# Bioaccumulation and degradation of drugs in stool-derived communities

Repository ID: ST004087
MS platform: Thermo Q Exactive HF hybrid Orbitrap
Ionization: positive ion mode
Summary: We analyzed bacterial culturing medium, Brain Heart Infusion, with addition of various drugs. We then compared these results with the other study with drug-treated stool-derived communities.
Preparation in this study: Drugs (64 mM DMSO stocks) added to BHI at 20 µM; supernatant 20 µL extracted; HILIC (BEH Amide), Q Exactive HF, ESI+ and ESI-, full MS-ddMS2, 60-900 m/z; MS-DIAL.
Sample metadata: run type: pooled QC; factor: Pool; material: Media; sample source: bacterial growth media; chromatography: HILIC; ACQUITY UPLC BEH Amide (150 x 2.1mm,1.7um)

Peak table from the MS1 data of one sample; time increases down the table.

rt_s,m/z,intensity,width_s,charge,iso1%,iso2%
26,102.0553,9.8e5,1,-,-,-
26,308.1704,9.3e5,5,-,-,-
26,167.1179,5.3e6,4,-,-,-
26,305.8994,5.1e6,3,-,-,-
26,265.0972,3.6e6,2,1,29,-
26,198.1318,2.9e6,7,-,-,-
26,326.9201,2.9e6,3,-,-,-
26,179.1178,2.1e6,2,-,-,-
26,210.1125,1.8e6,6,-,-,-
26,453.3072,1.2e6,1,-,-,-
26,207.1129,1.1e6,3,-,-,-
26,196.1333,1.1e6,3,-,-,-
26,289.8889,1.0e6,2,-,-,-
26,303.9042,9.4e5,2,-,-,-
26,327.9184,9.1e5,3,3,92,-
26,120.0810,8.8e5,8,-,-,-
26,88.0761,8.2e5,5,-,-,-
26,122.0602,6.4e5,3,-,-,-
26,386.0798,2.9e6,3,1,19,-
26,90.0553,1.9e6,17,-,-,-
26,158.0812,1.3e6,8,-,-,-
26,168.1019,1.1e6,7,-,-,-
26,182.1176,9.6e5,4,-,-,-
26,61.2815,6.2e5,2,-,-,-
27,91.0216,1.3e6,4,-,-,-
27,384.0641,5.5e5,2,-,-,-
27,329.0253,5.2e6,3,1,12,-
27,370.0519,1.9e6,3,-,-,-
27,108.0810,1.7e6,2,-,-,-
27,133.0761,1.5e6,2,-,-,-
27,107.0528,9.7e5,5,-,-,-
27,192.1132,9.7e5,6,-,-,-
27,160.0758,6.2e5,2,-,-,-
27,127.0867,4.8e5,3,-,-,-
27,515.9820,4.7e5,2,-,-,-
27,268.0507,4.6e5,2,-,-,-
27,114.0916,5.1e6,6,-,-,-
27,220.1445,2.3e6,7,1,14,-
27,188.0930,2.3e6,4,-,-,-
27,151.0866,1.9e6,7,-,-,-
27,124.0758,1.8e6,3,-,-,-
27,188.0741,1.4e6,6,-,-,-
27,140.1070,1.3e6,2,-,-,-
27,300.1710,9.7e5,3,-,-,-
27,106.0405,5.8e5,4,-,-,-
27,286.1551,4.7e5,6,-,-,-
27,126.0551,4.7e5,6,-,-,-
27,427.0622,4.5e5,2,-,-,-
27,358.1758,4.5e5,3,-,-,-
27,149.0234,3.9e5,7,-,-,-
27,113.1076,3.8e5,4,-,-,-
27,248.1129,3.7e5,2,-,-,-
28,122.0966,4.2e6,3,-,-,-
28,281.0220,3.1e6,5,-,-,-
28,239.9954,2.9e6,5,-,-,-
28,385.9257,2.2e6,4,-,-,-
28,128.0708,2.2e6,7,-,-,-
28,138.0550,1.6e6,6,-,-,-
28,120.0446,1.4e6,4,-,-,-
28,535.1497,1.2e6,2,-,-,-
28,61.0402,1.1e6,7,-,-,-
28,266.0818,9.8e5,2,-,-,-
28,130.0864,8.3e5,7,-,-,-
28,201.9910,8.2e5,4,-,-,-
28,267.0801,7.1e5,2,-,-,-
28,336.0843,5.1e5,5,-,-,-
28,283.0222,4.6e5,4,-,-,-
28,172.9564,4.0e5,5,-,-,-
28,387.9263,4.0e5,2,-,-,-
28,410.1712,3.8e5,6,-,-,-
28,233.1033,1.2e6,6,-,-,-
28,133.1054,6.3e5,7,-,-,-
28,147.0917,4.8e5,5,-,-,-
28,147.9837,4.7e5,5,-,-,-
28,167.1543,4.4e5,3,-,-,-
28,163.0696,3.9e5,5,-,-,-
29,255.0765,2.2e6,2,-,-,-
29,103.9559,8.0e5,6,-,-,-
29,198.1240,6.8e5,6,-,-,-
29,201.1235,5.8e5,5,-,-,-
29,317.2070,4.8e5,3,-,-,-
29,379.9625,4.0e5,3,-,-,-
29,105.9542,3.8e5,4,-,-,-
29,315.1914,8.7e5,3,-,-,-
29,230.1751,7.4e5,2,-,-,-
29,239.0113,4.1e5,4,-,-,-
29,158.1540,3.8e5,5,-,-,-
29,209.1285,1.4e6,8,-,-,-
29,354.2387,1.1e6,2,-,-,-
29,327.1915,8.5e5,3,-,-,-
29,228.1231,8.2e5,4,-,-,-
29,442.9835,5.5e5,3,-,-,-
29,228.0075,5.0e5,6,-,-,-
29,182.9948,3.9e5,3,-,-,-
29,274.0274,3.8e5,2,-,-,-
30,326.0791,1.7e6,4,-,-,-
30,301.1757,1.4e6,3,-,-,-
30,199.0011,1.1e6,3,-,-,-
30,216.1595,7.6e5,2,-,-,-
30,384.3473,5.2e5,6,-,-,-
30,269.1496,4.3e5,6,-,-,-
30,197.0009,4.9e6,3,-,-,-
30,155.9743,1.8e6,2,-,-,-
30,185.0809,1.3e6,2,-,-,-
30,303.0428,1.0e6,3,-,-,-
30,340.2233,9.2e5,3,-,-,-
30,297.0533,7.5e5,5,-,-,-
30,264.1595,7.3e5,2,-,-,-
30,407.9466,7.0e5,4,-,-,-
30,170.0812,5.9e5,7,-,-,-
30,173.9848,5.8e5,2,-,-,-
30,97.5147,5.2e5,4,-,-,-
30,156.0656,4.5e5,5,-,-,-
30,150.0914,4.4e5,7,-,-,-
30,232.1182,4.3e5,6,-,-,-
31,125.0711,5.3e6,8,-,-,-
31,86.0968,3.1e6,13,-,-,-
31,214.1438,1.9e6,3,-,-,-
31,185.1285,1.6e6,4,-,-,-
31,253.1548,9.2e5,3,-,-,-
31,248.1492,8.8e5,2,-,-,-
31,206.1290,8.6e5,5,-,-,-
31,126.0915,7.1e5,7,-,-,-
31,214.1070,6.7e5,4,-,-,-
31,99.0141,4.6e5,4,-,-,-
31,207.1241,4.4e5,5,-,-,-
31,341.9239,4.1e5,6,-,-,-
31,124.0871,3.5e6,6,-,-,-
31,164.0706,2.4e6,7,-,-,-
31,144.1020,1.9e6,5,-,-,-
31,194.1289,1.3e6,6,-,-,-
31,215.0850,1.1e6,6,-,-,-
31,248.1283,4.7e5,2,-,-,-
31,367.1063,4.1e5,5,-,-,-
31,338.3419,4.0e5,6,-,-,-
31,162.0663,4.2e6,6,-,-,-
31,271.2017,2.3e6,3,1,16,-
31,121.0762,2.0e6,5,-,-,-
31,111.0205,1.9e6,4,-,-,-
31,166.0975,1.3e6,2,-,-,-
31,239.1390,1.1e6,3,-,-,-
31,112.0182,7.1e5,5,-,-,-
31,226.1074,6.4e5,3,-,-,-
31,326.2074,5.7e5,3,-,-,-
31,289.1760,3.8e5,2,-,-,-
32,181.0972,5.4e6,4,1,12,-
32,356.2545,4.7e6,3,1,21,-
32,257.1860,4.2e6,3,1,18,-
32,284.1394,3.7e6,4,-,-,-
32,188.1282,2.1e6,3,-,-,-
32,236.1281,1.7e6,3,-,-,-
32,155.0816,1.7e6,5,-,-,-
32,234.1337,1.6e6,2,-,-,-
32,116.0708,1.2e6,9,-,-,-
32,89.5071,1.2e6,6,-,-,-
32,172.0968,1.1e6,5,-,-,-
32,98.0604,1.1e6,5,-,-,-
32,390.2385,8.4e5,2,-,-,-
32,287.1601,7.3e5,4,-,-,-
32,182.0813,7.2e5,7,-,-,-
32,211.1078,6.8e5,5,-,-,-
32,265.1549,6.5e5,3,-,-,-
32,312.0642,6.5e5,1,-,-,-
32,212.1283,5.9e5,3,-,-,-
32,343.2229,5.7e5,3,-,-,-
32,335.1967,5.4e5,4,-,-,-
32,305.1862,4.3e5,4,-,-,-
32,142.1227,3.7e5,6,-,-,-
32,169.0972,2.6e6,2,-,-,-
32,285.1441,2.0e6,3,-,-,-
32,275.1392,1.3e6,3,-,-,-
32,342.2388,1.3e6,2,-,-,-
32,398.2279,1.3e6,2,-,-,-
32,212.0918,1.2e6,4,-,-,-
32,111.0556,7.9e5,2,-,-,-
32,171.1129,7.8e5,2,-,-,-
32,300.1346,7.6e5,3,-,-,-
32,291.1704,7.4e5,3,-,-,-
32,279.1705,6.5e5,3,-,-,-
32,273.1445,5.7e5,3,-,-,-
32,241.1184,5.0e5,6,-,-,-
32,163.0867,3.9e5,6,-,-,-
32,358.1765,3.9e5,2,-,-,-
32,207.0880,3.9e5,1,-,-,-
33,112.0759,1.9e6,5,-,-,-
33,169.0609,1.8e6,2,-,-,-
33,152.0343,1.6e6,1,-,-,-
33,230.1389,1.4e6,3,-,-,-
33,227.0113,1.4e6,2,-,-,-
33,243.1704,1.2e6,3,-,-,-
33,116.0820,1.0e6,2,-,-,-
33,233.9883,8.9e5,2,-,-,-
33,299.1603,7.7e5,3,-,-,-
33,200.0919,5.6e5,3,-,-,-
33,275.1601,4.7e5,2,-,-,-
33,223.1078,4.5e5,2,-,-,-
33,361.0483,4.3e6,1,-,-,-
33,384.2130,3.9e6,2,1,19,-
33,196.9566,3.5e6,1,-,-,-
33,217.9773,3.4e6,1,-,-,-
33,175.9828,2.7e6,2,-,-,-
33,319.1864,2.6e6,5,-,-,-
33,326.0861,2.4e6,1,-,-,-
33,301.2122,2.0e6,2,-,-,-
33,134.9564,1.8e6,3,-,-,-
33,167.0816,1.6e6,3,-,-,-
33,195.1229,1.2e6,1,-,-,-
33,198.1126,8.7e5,2,-,-,-
33,258.1461,8.4e5,5,-,-,-
33,398.2649,8.3e5,1,-,-,-
33,379.1867,6.2e5,1,-,-,-
33,147.0075,4.8e6,1,-,-,-
33,287.1967,3.9e6,3,1,15,-
33,365.9031,2.9e6,2,-,-,-
33,269.1861,2.9e6,3,-,-,-
33,176.9508,1.3e6,2,-,-,-
34,178.0897,5.0e6,3,-,-,-
34,135.4995,4.9e6,2,-,-,-
34,223.9684,2.2e6,2,-,-,-
34,255.9630,2.2e6,9,-,-,-
34,158.0635,2.4e6,6,-,-,-
34,143.9902,2.1e6,5,-,-,-
34,453.3073,1.7e6,3,-,-,-
34,402.8900,5.2e6,5,-,-,-
34,252.1231,3.8e6,3,-,-,-
35,145.4891,3.4e6,2,-,-,-
35,183.9948,2.6e6,4,-,-,-
35,161.0267,2.2e6,6,-,-,-
35,153.9930,2.0e6,4,-,-,-
35,97.0400,1.7e6,4,-,-,-
35,145.9857,5.1e6,5,-,-,-
35,260.9558,2.5e6,3,-,-,-
36,165.5012,3.5e6,4,-,-,-
36,63.0070,3.5e6,3,-,-,-
36,65.9941,3.0e6,7,-,-,-
36,373.0077,4.5e6,2,-,-,-
36,157.5883,2.0e6,3,-,-,-
36,156.4849,1.8e6,3,-,-,-
36,175.9827,2.5e6,10,-,-,-
36,246.9310,1.5e6,2,-,-,-
37,257.9630,4.2e6,6,-,-,-
37,81.0039,2.7e6,8,-,-,-
37,62.0190,4.4e6,8,-,-,-
37,273.1808,1.9e6,9,-,-,-
37,453.3067,1.8e6,3,-,-,-
37,101.0035,1.8e6,5,-,-,-
37,64.2395,1.0e6,5,-,-,-
37,162.0774,3.5e6,4,-,-,-
38,124.0758,3.9e6,3,-,-,-
39,62.9905,3.8e6,8,-,-,-
39,160.0968,2.9e6,3,-,-,-
39,146.0601,2.8e6,4,-,-,-
39,115.0504,2.4e6,5,-,-,-
39,324.8763,1.9e6,4,-,-,-
39,83.0166,1.8e6,4,-,-,-
39,305.1706,3.6e6,7,-,-,-
39,81.0206,2.3e6,3,-,-,-
39,365.9027,2.0e6,5,-,-,-
40,204.1232,1.9e6,5,-,-,-
40,126.4943,1.9e6,5,-,-,-
40,221.2011,1.8e6,2,-,-,-
40,259.1653,1.6e6,9,-,-,-
40,176.9507,1.3e6,3,-,-,-
40,292.1036,1.3e6,4,-,-,-
40,138.0914,4.4e6,3,-,-,-
40,283.2169,1.3e6,2,-,-,-
40,96.0480,1.3e6,3,-,-,-
41,154.0863,4.2e6,9,-,-,-
41,339.1375,3.4e6,3,-,-,-
41,221.9731,2.8e6,11,-,-,-
41,90.0553,2.0e6,35,-,-,-
41,104.0710,1.9e6,2,-,-,-
41,147.0074,1.7e6,4,-,-,-
41,275.1601,1.5e6,2,-,-,-
41,336.1666,1.1e6,3,-,-,-
41,149.0710,2.4e6,4,-,-,-
41,188.0917,1.9e6,4,-,-,-
41,134.9563,1.4e6,6,-,-,-
41,380.2414,1.2e6,2,-,-,-
41,301.1186,1.1e6,2,-,-,-
41,70.0657,7.4e5,11,-,-,-
42,135.4995,3.5e6,5,-,-,-
42,194.1541,2.0e6,67,-,-,-
42,60.0449,1.6e6,3,-,-,-
42,108.0447,1.5e6,5,-,-,-
42,236.9626,5.2e6,5,-,-,-
42,233.0957,6.8e5,4,-,-,-
42,196.9567,2.6e6,9,-,-,-
42,204.0868,1.1e6,3,-,-,-
42,111.0205,9.8e5,11,-,-,-
42,260.9757,9.5e5,2,-,-,-
42,278.0144,8.5e5,1,-,-,-
42,292.0299,7.9e5,2,-,-,-
42,241.1546,6.3e5,5,-,-,-
43,217.9773,2.4e6,10,-,-,-
43,172.0968,1.2e6,3,-,-,-
43,199.9755,9.9e5,2,-,-,-
43,218.9757,7.2e5,7,-,-,-
43,301.1754,6.7e5,4,-,-,-
43,224.1393,4.8e5,4,-,-,-
43,128.0708,2.7e6,7,-,-,-
43,229.1548,2.4e6,5,-,-,-
43,331.9153,1.2e6,3,-,-,-
43,236.0951,1.0e6,2,-,-,-
43,198.1126,9.8e5,7,-,-,-
44,173.1285,4.0e6,7,-,-,-
44,241.1699,3.8e6,4,1,23,-
44,146.9804,3.0e6,33,-,-,-
44,531.1562,2.3e6,3,1,21,50
44,116.1436,1.9e6,15,-,-,-
44,263.9989,1.8e6,3,-,-,-
44,370.2338,1.5e6,6,-,-,-
44,213.1023,1.4e6,2,-,-,-
44,201.1235,1.3e6,5,-,-,-
44,208.0969,1.3e6,3,-,-,-
44,368.9028,1.1e6,2,-,-,-
44,309.1558,1.1e6,4,-,-,-
44,372.2322,9.8e5,2,-,-,-
44,237.1234,9.7e5,2,-,-,-
44,168.0634,9.4e5,3,-,-,-
44,239.1392,9.2e5,5,-,-,-
44,219.1857,8.8e5,2,-,-,-
44,147.0917,6.3e5,4,-,-,-
44,299.2120,5.7e5,5,-,-,-
44,222.9716,5.2e5,4,-,-,-
44,117.0059,2.6e6,5,-,-,-
44,342.0745,8.0e5,2,-,-,-
44,156.0656,3.3e6,2,-,-,-
44,128.5139,2.3e6,5,-,-,-
44,174.0762,2.2e6,2,-,-,-
44,132.0656,6.8e5,3,-,-,-
44,296.0695,6.8e5,3,-,-,-
44,282.1447,6.7e5,3,-,-,-
44,321.1098,5.3e5,5,-,-,-
45,88.1125,3.5e6,10,-,-,-
45,511.2555,1.1e6,5,-,-,-
45,288.1344,7.0e5,4,-,-,-
45,211.1442,4.4e5,13,-,-,-
45,253.1185,3.9e5,5,-,-,-
45,176.1182,3.7e5,4,-,-,-
45,301.0482,6.6e5,3,-,-,-
45,269.1125,5.9e5,4,-,-,-
45,439.1325,5.7e5,2,-,-,-
45,149.0234,4.6e5,14,-,-,-
45,327.0083,4.5e5,15,-,-,-
45,196.0969,4.4e5,6,-,-,-
45,184.9857,3.3e6,18,-,-,-
45,139.9879,1.3e6,18,-,-,-
45,225.1424,1.2e6,5,-,-,-
45,163.0866,5.4e5,5,-,-,-
46,169.0761,5.0e6,3,-,-,-
46,79.0084,4.8e6,2,-,-,-
46,291.1551,1.8e6,5,-,-,-
46,159.1129,1.6e6,7,-,-,-
46,186.9810,1.6e6,15,-,-,-
46,296.1354,1.1e6,6,-,-,-
46,235.1078,8.3e5,5,-,-,-
46,253.1701,6.2e5,6,-,-,-
46,82.0294,5.6e5,3,-,-,-
46,141.9834,5.6e5,4,-,-,-
46,473.1167,4.9e5,4,-,-,-
46,299.1604,4.9e5,3,-,-,-
46,214.1071,4.8e5,10,-,-,-
46,195.1129,3.7e5,9,-,-,-
46,158.0813,1.9e6,5,-,-,-
46,130.1592,7.1e5,8,-,-,-
46,247.1080,6.8e5,3,-,-,-
46,184.0969,6.3e5,5,-,-,-
46,209.9440,4.5e5,2,-,-,-
46,171.1129,4.4e5,5,-,-,-
47,98.5124,3.4e6,23,-,-,-
47,317.0302,2.2e6,4,-,-,-
47,176.0918,2.0e6,3,-,-,-
47,287.8889,1.1e6,10,-,-,-
47,261.1447,8.4e5,7,-,-,-
47,252.1232,6.9e5,4,-,-,-
47,305.8995,4.8e5,7,-,-,-
47,455.2867,4.4e5,7,-,-,-
47,339.1554,3.7e5,2,-,-,-
47,130.0864,2.0e6,5,-,-,-
47,328.9155,1.6e6,8,-,-,-
47,280.1810,1.2e6,4,-,-,-
47,358.0567,1.2e6,5,-,-,-
47,215.1392,9.6e5,5,-,-,-
47,396.2130,5.0e5,7,-,-,-
47,319.1398,4.7e5,4,-,-,-
47,425.2760,3.9e5,5,-,-,-
48,110.0203,5.0e6,10,-,-,-
48,257.1497,1.8e6,5,-,-,-
48,321.0699,1.1e6,3,-,-,-
48,441.2708,1.1e6,5,-,-,-
48,180.1020,1.1e6,5,-,-,-
48,238.1075,8.5e5,5,-,-,-
48,425.9729,8.3e5,4,-,-,-
48,89.5072,7.4e5,11,-,-,-
48,75.5611,6.8e5,6,-,-,-
48,185.0970,3.4e6,5,1,11,-
48,197.0922,1.8e6,3,-,-,-
48,168.1132,1.7e6,3,-,-,-
48,255.1340,9.8e5,7,-,-,-
